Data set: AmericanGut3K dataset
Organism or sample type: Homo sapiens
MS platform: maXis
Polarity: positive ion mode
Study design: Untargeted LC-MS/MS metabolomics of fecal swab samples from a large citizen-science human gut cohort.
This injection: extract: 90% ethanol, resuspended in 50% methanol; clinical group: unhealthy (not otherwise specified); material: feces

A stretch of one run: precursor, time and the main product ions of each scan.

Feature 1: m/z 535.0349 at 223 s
strong (>30%): 302.9884 348.9755 535.0343
medium (5-30%): 183.9506 188.0735 201.9633 278.9895 293.9588 301.9809 303.9912 319.9901 347.9694 349.9777 533.0379
weak (<5%): 142.0669 144.0846 200.9557 350.9737

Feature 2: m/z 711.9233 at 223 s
strong (>30%): 89.0590 133.0863 177.1127 709.4464 709.9532 711.9251
medium (5-30%): 87.0423 90.0642 124.0803 155.0970 166.0884 178.1125 221.1351 700.9405 701.4396 701.9402 703.4185 703.9252

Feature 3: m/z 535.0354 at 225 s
strong (>30%): 302.9878 535.0343
medium (5-30%): 183.9506 188.0733 201.9629 293.9587 303.9909 348.9761 533.0411
weak (<5%): 133.0849 278.9889 300.9939 301.9790 319.9896 346.9813 347.9684 349.9789 350.9769

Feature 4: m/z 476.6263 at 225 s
strong (>30%): 89.0597 133.0851 155.0988 177.1106
medium (5-30%): 80.0545 87.0430 102.0673 111.0668 124.0815 134.0887 146.0935 166.0876 168.1070 178.1198 199.1268 221.1372 243.1538 265.1649

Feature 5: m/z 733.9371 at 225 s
strong (>30%): 89.0582 133.0843 177.1130 731.4614 733.9345
medium (5-30%): 87.0415 102.0693 155.1026 166.0811 221.1402 243.1514 265.1662 309.1902 722.9516 723.4476 726.4254 730.3208 731.9648

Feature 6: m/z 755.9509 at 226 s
strong (>30%): 89.0592 133.0863 753.4687 753.9685 755.9580
medium (5-30%): 113.0609 144.0751 166.0947 177.1099 199.1256 221.1353 243.1471 254.1439 257.0883 320.1895 744.9620 745.4631 747.4324

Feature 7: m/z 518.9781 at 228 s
strong (>30%): 89.0594 133.0850 155.0992 177.1118
medium (5-30%): 80.0526 87.0429 102.0670 111.0730 124.0804 144.0787 146.0940 166.0915 199.1248 221.1388 232.1317 243.1515 254.1436 265.1652

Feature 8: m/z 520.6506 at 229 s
strong (>30%): 89.0590 133.0851 177.1118
medium (5-30%): 80.0535 87.0426 90.0624 102.0665 111.0710 124.0790 146.0927 155.0971 175.0974 188.1039 199.1257 219.1256 221.1378 243.1533 327.2044

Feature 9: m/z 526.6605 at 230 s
strong (>30%): 89.0585 124.0801 133.0852 177.1121 221.1366
medium (5-30%): 80.0540 87.0440 102.0677 103.0395 146.0937 155.0997 166.0900 168.1041 188.1022 199.1266 210.1147 232.1300 254.1415

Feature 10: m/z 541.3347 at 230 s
strong (>30%): 89.0587 133.0851 177.1137 221.1371
medium (5-30%): 80.0541 102.0677 124.0797 144.0767 146.0927 155.0959 166.0896 188.1050 199.1236 215.1256 232.1283 243.1519 254.1407 265.1646

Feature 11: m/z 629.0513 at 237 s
strong (>30%): 89.0591 133.0852 177.1118
medium (5-30%): 102.0678 124.0783 144.0786 166.0923 188.1026 190.1211 199.1248 215.1291 221.1370 232.1305 243.1517 293.1935 309.1911 622.0419 623.7021

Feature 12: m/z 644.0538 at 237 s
strong (>30%): 89.0583 133.0852 177.1096
medium (5-30%): 80.0528 87.0427 90.0633 102.0687 124.0792 175.0953 188.1022 199.1254 210.1125 221.1362 243.1565 265.1636 276.1529 642.0444 644.0444

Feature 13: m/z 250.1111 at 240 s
strong (>30%): 182.0508 250.1099
medium (5-30%): 99.0789 132.1003 134.0444 142.0679 149.1150 167.0318 184.0471 188.0678 194.0504 203.8652 206.0450 207.0782 221.9948 231.0957
weak (<5%): 167.1131 183.0479

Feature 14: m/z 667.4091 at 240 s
strong (>30%): 89.0609 124.0810 133.0845 177.1146 221.1383
medium (5-30%): 117.0914 134.0925 146.0963 155.0960 190.1213 197.0877 232.1290 243.1504 265.1600 278.1338 309.2018 647.2955 665.3931

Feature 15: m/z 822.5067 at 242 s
strong (>30%): 215.1274 303.1818 822.4973
medium (5-30%): 82.0403 128.0894 133.0972 164.1089 216.1353 259.1554 260.1593 317.1767 373.2325 401.1711 428.2287 479.2562 483.7916 806.4786 820.4854

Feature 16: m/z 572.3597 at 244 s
strong (>30%): 89.0599 124.0799 133.0849 144.0749 177.1123 210.1183 229.1418 572.3641
medium (5-30%): 146.0947 188.1018 190.1195 199.1233 221.1344 232.1247 254.1436 265.1653 273.1642 319.1812

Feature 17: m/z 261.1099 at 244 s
strong (>30%): 261.1119
medium (5-30%): 77.0016 88.0730 185.1159 196.9161 200.1934 214.2169 251.1777
weak (<5%): 215.2169

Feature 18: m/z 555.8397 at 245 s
strong (>30%): 89.0586 133.0864 146.0931 177.1123 221.1386
medium (5-30%): 80.0553 115.0746 124.0811 131.0693 155.0985 157.1037 164.1042 188.1004 199.1225 229.1424 259.0809 265.1597 541.2689

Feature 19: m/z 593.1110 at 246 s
strong (>30%): 89.0593 133.0850 177.1105 591.3238
medium (5-30%): 87.0417 102.0688 111.0733 117.0902 146.0950 155.0958 199.1266 221.1387 256.1612 299.1398 465.2074 466.2281 467.2342 590.2994

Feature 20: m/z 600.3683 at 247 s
strong (>30%): 89.0587 133.0851 177.1101
medium (5-30%): 87.0435 90.0635 102.0692 124.0793 132.1774 146.0912 155.0964 175.0959 188.1044 199.1291 221.1395 254.1476 265.1638 305.1655 478.2666

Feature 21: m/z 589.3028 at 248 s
strong (>30%): 299.1399 464.2201 466.2332 589.3046
medium (5-30%): 89.0580 133.0849 146.0946 177.1127 199.1303 221.1388 333.1835 346.1879 347.2007 348.2108 406.2176 465.2269 467.2422 586.3795

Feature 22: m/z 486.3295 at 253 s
strong (>30%): 143.1058 469.2971 486.3286
medium (5-30%): 87.0409 133.0815 135.0867 144.1108 177.1134 199.1224 224.1137 470.3094 471.3174 483.2944 483.3267 484.2634
weak (<5%): 297.0512 347.1186 457.2368

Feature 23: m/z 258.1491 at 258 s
strong (>30%): 258.1474
medium (5-30%): 81.0679 98.9741 123.0769 159.0608 162.0536 172.0731 184.0760 186.0896 200.0718 210.0924 211.1002 212.0922 212.1091 214.1176 226.1251 230.1228
weak (<5%): 151.9704

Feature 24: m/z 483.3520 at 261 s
strong (>30%): 117.0907 175.1323 184.0739
medium (5-30%): 99.0796 104.1092 118.0952 133.0889 195.1304 233.1732 251.1843 286.1651 295.0594 367.2607 402.0879 481.1959 481.2252 481.2657 483.3504

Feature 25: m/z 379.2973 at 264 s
strong (>30%): 361.2816 377.1338 379.2972
medium (5-30%): 83.0854 126.0928 135.0834 149.1293 177.1311 187.1105 214.0637 240.1947 257.1679 264.1017 284.1795 290.1997 343.1574 344.2630 362.2879

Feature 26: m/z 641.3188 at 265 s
strong (>30%): 301.1548 516.2364 517.2421 641.3202
medium (5-30%): 80.0542 89.0611 117.0903 133.0866 155.0994 221.1336 257.1313 328.1420 400.1156 429.1649 431.1806 432.1840 498.2232 639.3123

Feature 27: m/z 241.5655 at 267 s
strong (>30%): 142.0662 188.0762 190.0318
medium (5-30%): 85.0103 101.0075 102.0381 112.0180 114.0369 119.0134 120.0408 130.0343 140.0519 142.0336 161.0703 173.0691 178.0329 191.0363 207.0577

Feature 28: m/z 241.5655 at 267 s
strong (>30%): 101.0054 142.0673 188.0725 190.0321
medium (5-30%): 99.1166 120.0464 121.0445 137.9040 142.0342 161.0710 176.0221 178.0337 180.0440 191.0329 192.0251 207.0623 211.0888 218.1072

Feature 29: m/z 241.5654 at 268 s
strong (>30%): 142.0684 188.0760 190.0308
medium (5-30%): 101.0043 114.0364 129.0262 130.0754 142.0309 154.0282 155.0630 161.0738 166.0346 173.0705 178.0195 189.0721 191.0331 192.0283 194.2247

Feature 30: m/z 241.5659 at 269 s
strong (>30%): 142.0682 188.0735 190.0315
medium (5-30%): 101.0057 114.0360 119.0156 120.0424 142.0322 161.0714 173.0728 191.0361 211.0866 212.0912
weak (<5%): 87.0256 127.0465 148.0304 224.0196 229.9431

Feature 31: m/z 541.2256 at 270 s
strong (>30%): 541.2233
medium (5-30%): 89.0613 107.0876 117.0695 133.0858 147.0632 177.1102 199.1254 221.1403 239.1046 241.1227 262.1161 307.1687 329.1804 392.2130 421.1760 481.2078 539.2066

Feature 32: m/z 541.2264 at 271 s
strong (>30%): 219.1382 221.1430 539.2174 541.2311
medium (5-30%): 121.0989 131.0705 133.0929 155.0998 157.1017 173.1300 209.1268 210.1156 479.2242 481.2126 492.3358 497.2406 538.3585 539.3147

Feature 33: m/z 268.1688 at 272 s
strong (>30%): 268.1667
medium (5-30%): 92.0405 159.0653 160.0698 198.0935
weak (<5%): 95.0827 119.0841 130.0625 167.1420 172.0733 183.0069 185.0789 186.0839 199.1014 212.1080 234.0937 263.1911 266.1116

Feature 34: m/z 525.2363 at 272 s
strong (>30%): 525.2344
medium (5-30%): 102.0622 133.0833 133.0958 169.1089 171.1248 185.1328 190.1214 200.1346 205.1166 465.2162 466.2349 467.1859 469.1554 481.3089 488.3258 523.2150 523.3641

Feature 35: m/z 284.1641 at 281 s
strong (>30%): 284.1657
medium (5-30%): 143.1069 158.0575 159.0697 172.0748 175.0600 176.0486 176.0754 180.0794 183.0646 274.6960
weak (<5%): 81.0689 130.0630 168.0853 171.0937 198.0874 200.0709 275.9241

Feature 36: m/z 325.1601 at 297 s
strong (>30%): 325.1614
medium (5-30%): 81.0676 123.1160 243.1585 263.1591 265.1430 323.1826
weak (<5%): 82.0719 124.0859 124.1220 131.0906 133.1045 183.0178 183.1395 221.0972 264.1621 265.1805 266.1453

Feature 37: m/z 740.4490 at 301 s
strong (>30%): 740.4500
weak (<5%): 169.0950 171.1376 172.1393 177.1108 221.1296 343.1287 414.2649 415.2744 445.2905 595.3284 669.8160 737.3948 737.5300 738.4813

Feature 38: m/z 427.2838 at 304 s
strong (>30%): 171.1391 427.2875
medium (5-30%): 89.0597 123.1140 142.0769 173.1286 211.1169 225.1238 246.0415 251.1452 283.1699 284.1712 285.1819 351.2317 383.1284 409.2811 425.2395 425.7512

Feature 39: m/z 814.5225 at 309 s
strong (>30%): 285.2453 426.2598
medium (5-30%): 81.0708 227.1778 278.0958 349.0641 357.1517 423.1976 427.2384 427.2646 427.2914 428.2207 445.2371 618.2739 621.4236 625.4445 771.3649 812.3909

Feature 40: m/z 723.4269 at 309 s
strong (>30%): 411.2518
medium (5-30%): 412.2531 413.2625 721.4412
weak (<5%): 169.0989 356.2673 371.2554 374.2782

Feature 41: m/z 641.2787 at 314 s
strong (>30%): 641.2788
medium (5-30%): 119.0832 128.0621 157.1025 199.1484 200.1452 260.1718 461.2057 579.2814 581.2618 639.2994
weak (<5%): 81.0686 171.1122 259.1701 351.1971 581.3264 582.2531 583.2706

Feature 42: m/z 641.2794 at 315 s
strong (>30%): 639.2994 641.2794
medium (5-30%): 129.0686 145.0988 157.0997 199.1468 200.1490 257.1925 259.1644 401.2183 519.2435 519.2723 579.2771 580.2770 581.2543 582.2681
weak (<5%): 313.2745 522.2442

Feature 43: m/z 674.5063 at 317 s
strong (>30%): 117.0909 119.0823 133.0852 175.1334 233.1690 357.1467 433.2723 435.2072 495.2518 617.2957 674.5093
medium (5-30%): 99.0859 303.8467 330.7116 376.2388 483.3521 667.3762 671.4438

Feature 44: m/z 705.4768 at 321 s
strong (>30%): 355.2645 357.2781 373.2727
medium (5-30%): 161.1341 261.1906 337.2529 345.2128 356.2678 358.2852 375.2865
weak (<5%): 89.0614 145.1030 155.0908 199.1496 213.1643 225.1665 277.2109 339.2653

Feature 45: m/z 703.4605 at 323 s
strong (>30%): 355.2627 356.2693 373.2731
medium (5-30%): 211.1535 213.1649 225.1682 269.2173 285.1866 285.2164 337.2528 338.2540 345.2044 357.1495 357.2764 371.1630 374.2716 645.3086 701.4030

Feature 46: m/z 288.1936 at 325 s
strong (>30%): 288.1964
medium (5-30%): 159.0687 162.0569 186.0902
weak (<5%): 114.0621 125.1345 152.0585 158.0588 158.9547 159.1310 171.0152 172.0791 178.0898 231.0926 251.1538 255.9694 266.0674 270.2118

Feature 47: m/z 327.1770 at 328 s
strong (>30%): 327.1784
medium (5-30%): 81.0688 95.0826 139.0678 147.1175 167.0219 171.0096 175.0686 185.0267 189.1624 199.0407 205.1538 207.1782 267.1926 314.1705 325.1927
weak (<5%): 121.0622 268.1069

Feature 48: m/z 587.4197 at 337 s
strong (>30%): 199.1691
medium (5-30%): 89.0585 133.0865 200.1724 569.3892 587.4189
weak (<5%): 570.3979

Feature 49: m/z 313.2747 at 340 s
strong (>30%): 313.2738
medium (5-30%): 95.0855 103.0728 117.0693 137.1362 149.0899 159.0721 184.0707 198.1346 259.2080 267.2361 279.2418
weak (<5%): 85.0992 107.0840 109.1044 173.0807 236.1692 245.0637

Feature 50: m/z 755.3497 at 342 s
strong (>30%): 695.3243 753.3627 755.3468
medium (5-30%): 89.0584 145.1025 169.0986 253.1914 313.2136 393.2433 395.2162 453.2652 515.2594 575.2754 633.3166 635.3106 693.3533 696.3296 752.3459

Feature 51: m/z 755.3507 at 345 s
strong (>30%): 753.3652 755.3478
medium (5-30%): 89.0598 219.1202 221.1345 253.1969 271.1992 395.2104 453.2592 455.2476 515.2635 573.3088 633.3211 635.3062 693.3518 695.3194 696.3209 753.5094

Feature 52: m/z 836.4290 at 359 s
strong (>30%): 171.1126 279.2096 339.2305 399.2550 759.3814 781.3629 834.4525 836.4348
medium (5-30%): 119.0872 145.1066 223.1466 340.2370 459.2781 599.3178 721.3440 760.3898 779.3798 833.4940

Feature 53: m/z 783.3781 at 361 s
strong (>30%): 781.3975 783.3834
medium (5-30%): 89.0589 133.0851 481.2904 483.2782 541.3123 543.2892 603.3204 661.3560 721.3766 722.3976 723.3627 724.3614 779.4058 780.3967 780.5057 781.4725

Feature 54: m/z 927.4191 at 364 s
strong (>30%): 927.4241
medium (5-30%): 147.1173 305.2277 425.2713 567.2903 687.3400 807.3964 865.4268 867.3887 868.4052 923.4572 923.5804 924.0901 925.4459 925.5577
weak (<5%): 133.0911 143.0866 627.3034

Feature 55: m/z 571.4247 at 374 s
strong (>30%): 227.2003
medium (5-30%): 228.2037 553.3948 554.3983 571.4240
weak (<5%): 89.0592 133.0854 177.1116

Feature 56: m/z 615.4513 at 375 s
strong (>30%): 227.2004
medium (5-30%): 89.0596 133.0852 228.2035 597.4211 598.4237 615.4511

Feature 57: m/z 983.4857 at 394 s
strong (>30%): 983.4872
medium (5-30%): 563.3275 623.3666 683.3775 743.3997 803.4179 863.4471 864.4421 923.4593 979.4745 981.5046 981.6331
weak (<5%): 503.3154 564.3333 744.3972 921.4947 924.4808 925.4747

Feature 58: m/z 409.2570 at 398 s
strong (>30%): 409.2578
medium (5-30%): 271.1523 289.2123 349.2276 407.2364
weak (<5%): 85.0271 110.1076 112.0770 114.0923 120.0950 123.1156 149.1193 273.1736 302.2327 320.2771 334.0084 350.2330 391.2166

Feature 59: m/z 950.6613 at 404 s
strong (>30%): 255.2319 950.6622
medium (5-30%): 89.0574 133.0863 177.1100 256.2353
weak (<5%): 895.4660 933.6336

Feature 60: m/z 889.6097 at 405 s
strong (>30%): 255.2317 889.6080
medium (5-30%): 89.0594 133.0848 177.1122 256.2342 885.5573 886.5613 887.5420
weak (<5%): 171.1149 257.2353 387.3050

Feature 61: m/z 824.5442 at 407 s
strong (>30%): 824.5443
weak (<5%): 255.2321 256.2362 257.2360 595.3292 820.5967 821.5903

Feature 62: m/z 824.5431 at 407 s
strong (>30%): 824.5443
weak (<5%): 255.2327 256.2330 595.3292 820.5892 821.5897

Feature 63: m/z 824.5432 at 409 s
strong (>30%): 824.5428
weak (<5%): 133.0841 255.2295 256.2329 595.3270 820.5898

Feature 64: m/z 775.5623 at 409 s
strong (>30%): 255.2318
medium (5-30%): 133.0862 256.2346 757.5325 775.5624
weak (<5%): 89.0587

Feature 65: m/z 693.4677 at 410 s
strong (>30%): 691.4612
medium (5-30%): 693.4674

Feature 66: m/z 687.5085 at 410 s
strong (>30%): 255.2317
medium (5-30%): 133.0853 256.2354 669.4783 687.5085
weak (<5%): 89.0591 670.4853

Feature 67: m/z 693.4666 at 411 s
strong (>30%): 691.4614
medium (5-30%): 693.4669

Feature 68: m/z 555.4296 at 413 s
strong (>30%): 255.2319
medium (5-30%): 256.2349 537.4001 538.4020 555.4307
weak (<5%): 133.0856

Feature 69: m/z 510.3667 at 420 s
strong (>30%): 142.0262 369.3522
medium (5-30%): 135.1175 147.1157 227.2025 370.3570
weak (<5%): 85.1011 105.0724 131.0839 149.1336 161.1325 163.1449 203.1770 215.1846 229.1954 243.2072 507.2999 508.3686

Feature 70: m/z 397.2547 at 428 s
strong (>30%): 397.2569
medium (5-30%): 113.0595 127.1092 146.1001 153.1171 194.0425 209.0258 240.0965 243.2165 283.0824 303.1313 308.2262 339.3011 352.3591 371.2219 378.1620 395.1645 395.2273

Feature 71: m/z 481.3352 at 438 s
strong (>30%): 283.2623
medium (5-30%): 87.0433 89.0583 133.0871 177.1122 221.1377 284.2640 479.3321
weak (<5%): 80.0535 117.0925 131.0715 239.2351 446.5290

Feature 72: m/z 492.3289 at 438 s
strong (>30%): 283.2628
medium (5-30%): 89.0609 133.0862 284.2676 285.2715
weak (<5%): 109.1001 135.1148 166.0852 171.1378 199.1449 221.1429 239.2429 281.2496 283.2193 309.2552 373.2108

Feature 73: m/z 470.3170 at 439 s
strong (>30%): 283.2637
medium (5-30%): 89.0611 109.0994 123.1245 283.2285 284.2650 470.3102
weak (<5%): 83.0861 147.1169 166.0918 179.1369 189.1176 239.1595 239.2355 286.2032 357.2797 467.3340 468.2882

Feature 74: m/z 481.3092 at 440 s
strong (>30%): 283.2625 481.3069
medium (5-30%): 89.0584 133.0864 177.1108 239.2380 284.2661
weak (<5%): 83.0839 95.0864 124.0796 144.0773 221.1347
